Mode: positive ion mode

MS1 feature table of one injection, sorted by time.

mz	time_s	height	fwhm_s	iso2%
600.517	1015	4.8e1	7	-
659.616	1015	3.4e1	3	-
341.266	1015	1.9e1	6	-
576.543	1015	5.0e1	8	-
664.659	1015	4.1e1	4	-
649.634	1015	4.1e1	5	-
666.683	1015	3.3e1	5	-
551.513	1015	3.1e1	4	-
573.494	1015	3.0e1	4	-
703.665	1015	2.3e1	7	-
541.539	1015	1.7e1	8	-
495.464	1015	1.6e1	9	-
548.509	1016	4.2e1	3	-
547.495	1016	3.9e1	5	-
519.446	1016	1.7e1	4	-
587.517	1016	3.8e1	8	-
539.530	1016	3.0e1	8	-
385.297	1016	2.9e1	4	-
687.556	1016	1.7e1	5	-
643.592	1017	4.1e1	7	-
574.522	1017	3.8e1	8	-
657.609	1017	3.6e1	3	-
601.525	1017	3.5e1	3	-
668.607	1017	3.4e1	7	-
710.648	1017	2.8e1	4	-
671.612	1017	2.6e1	5	-
498.510	1017	2.0e1	4	-
619.584	1017	5.0e1	6	-
672.622	1017	3.8e1	7	-
567.546	1017	3.5e1	4	-
656.598	1017	3.3e1	4	-
623.625	1017	3.3e1	4	-
508.473	1017	2.6e1	4	-
498.404	1017	1.4e1	4	-
527.523	1017	1.3e1	5	-
621.605	1018	5.1e1	11	-
554.557	1018	4.5e1	5	-
642.563	1018	3.6e1	6	-
640.556	1018	3.0e1	7	-
545.467	1018	1.9e1	5	-
533.364	1018	1.7e1	4	-
644.600	1018	5.3e1	8	-
657.603	1018	3.9e1	4	-
615.543	1018	3.8e1	5	-
627.564	1018	3.1e1	2	-
392.286	1018	2.0e1	5	-
336.311	1018	1.6e1	4	-
565.543	1019	4.5e1	11	-
643.569	1019	3.9e1	8	-
560.508	1019	3.4e1	5	-
553.535	1019	3.3e1	6	-
683.627	1019	3.2e1	5	-
557.465	1019	2.0e1	4	-
509.457	1019	2.0e1	8	-
518.467	1019	1.8e1	6	-
676.657	1019	5.2e1	7	-
529.440	1019	2.3e1	4	-
555.551	1019	2.2e1	7	-
599.510	1019	2.2e1	3	-
226.954	1019	1.0e1	4	-
498.498	1020	2.2e1	4	-
505.441	1020	2.0e1	4	-
538.523	1020	5.3e1	11	-
672.635	1020	3.8e1	9	-
651.647	1020	3.8e1	5	-
765.493	1020	3.0e1	3	-
217.104	1020	2.1e1	4	-
640.678	1020	1.6e1	3	-
631.588	1021	4.1e1	7	-
112.085	1021	2.3e1	7	-
745.681	1021	1.6e1	5	-
568.568	1021	5.4e1	4	-
576.536	1021	5.1e1	6	-
540.536	1021	4.7e1	7	-
645.611	1021	4.4e1	3	-
589.537	1021	3.9e1	3	-
583.588	1021	3.2e1	4	-
399.310	1021	2.9e1	5	-
531.390	1021	2.5e1	5	-
763.510	1021	1.7e1	3	-
401.292	1022	4.7e1	5	-
637.635	1022	4.1e1	3	-
510.494	1022	3.3e1	2	-
546.504	1022	3.1e1	5	-
597.507	1022	2.6e1	4	-
494.459	1022	2.3e1	4	-
182.190	1022	5.3e1	13	-
702.675	1022	3.7e1	6	-
521.468	1022	3.3e1	12	-
685.435	1023	5.4e1	5	-
407.338	1023	4.0e1	3	-
689.652	1023	2.7e1	7	-
498.392	1023	1.9e1	5	-
536.509	1023	3.9e1	5	-
567.565	1024	4.0e1	4	-
525.508	1024	3.4e1	15	-
103.956	1024	2.5e1	14	-
545.481	1024	2.3e1	6	-
129.989	1024	2.0e1	17	-
663.460	1024	5.4e1	9	-
573.501	1024	3.0e1	5	-
489.340	1024	2.8e1	2	-
726.669	1024	2.6e1	5	-
640.674	1024	2.4e1	5	-
744.614	1024	2.3e1	3	-
102.092	1024	1.8e1	4	-
478.435	1024	1.3e1	6	-
597.609	1025	3.1e1	7	-
494.469	1025	2.9e1	4	-
555.564	1025	2.6e1	7	-
595.596	1025	5.3e1	4	-
688.658	1025	5.0e1	3	-
600.533	1025	4.6e1	8	-
685.634	1025	2.8e1	11	-
748.726	1025	2.1e1	7	-
149.021	1025	1.4e1	4	-
750.515	1026	3.7e1	5	-
102.129	1026	3.5e1	18	-
709.493	1026	2.7e1	6	-
518.463	1026	2.3e1	5	-
486.501	1026	1.7e1	5	-
565.535	1026	5.1e1	8	-
569.569	1026	4.8e1	3	-
670.612	1026	4.2e1	3	-
385.301	1026	3.4e1	5	-
473.341	1026	2.4e1	4	-
652.660	1027	4.9e1	8	-
702.665	1027	4.6e1	6	-
522.494	1027	4.3e1	5	-
671.608	1027	4.2e1	4	-
613.539	1027	4.1e1	13	-
518.452	1027	3.1e1	5	-
543.451	1027	3.1e1	5	-
505.434	1027	2.7e1	8	-
586.504	1027	4.6e1	5	-
341.256	1027	2.8e1	5	-
724.647	1027	2.8e1	6	-
663.475	1027	2.8e1	4	-
597.493	1027	2.2e1	5	-
713.664	1027	2.0e1	6	-
768.695	1027	1.7e1	4	-
304.972	1027	1.4e1	5	-
146.982	1028	4.3e1	10	-
419.309	1028	3.2e1	7	-
217.105	1028	3.2e1	5	-
694.482	1028	2.3e1	4	-
603.553	1028	5.4e1	5	-
640.585	1028	5.1e1	4	-
663.649	1028	4.2e1	16	-
429.320	1028	3.1e1	4	-
704.681	1029	4.4e1	7	-
551.529	1029	4.2e1	3	-
549.508	1029	4.2e1	3	-
510.495	1029	3.9e1	5	-
535.491	1029	3.3e1	4	-
112.089	1029	2.6e1	12	-
717.685	1029	2.6e1	5	-
654.595	1029	3.8e1	4	-
571.470	1029	3.3e1	6	-
727.665	1029	2.9e1	6	-
511.486	1029	2.6e1	3	-
695.491	1029	1.2e1	4	-
413.272	1030	5.4e1	5	-
512.502	1030	3.8e1	7	-
401.286	1030	3.5e1	6	-
537.518	1030	3.2e1	3	-
532.473	1030	3.4e1	16	-
103.960	1030	2.3e1	4	-
548.515	1031	5.4e1	9	-
718.705	1031	4.2e1	4	-
406.328	1031	4.1e1	4	-
357.264	1031	4.0e1	13	-
413.263	1031	3.7e1	6	-
709.705	1031	2.5e1	5	-
689.506	1031	1.8e1	3	-
700.661	1032	4.8e1	5	-
217.109	1032	4.3e1	5	-
419.315	1032	4.2e1	10	-
691.521	1032	3.2e1	6	-
265.963	1032	2.9e1	10	-
687.650	1032	2.8e1	5	-
754.697	1032	1.9e1	4	-
124.088	1032	1.5e1	14	-
560.507	1033	5.1e1	12	-
524.505	1033	4.7e1	7	-
563.529	1033	4.7e1	22	-
482.410	1033	3.8e1	5	-
573.501	1033	3.3e1	3	-
567.548	1034	5.1e1	5	-
575.525	1034	4.1e1	4	-
627.548	1034	4.0e1	5	-
217.104	1034	2.9e1	4	-
768.710	1034	2.1e1	4	-
600.528	1034	5.3e1	6	-
540.547	1034	5.3e1	4	-
637.626	1034	5.2e1	4	-
561.500	1034	4.5e1	14	-
149.026	1034	1.3e1	3	-
562.534	1035	5.4e1	4	-
718.685	1035	4.8e1	10	-
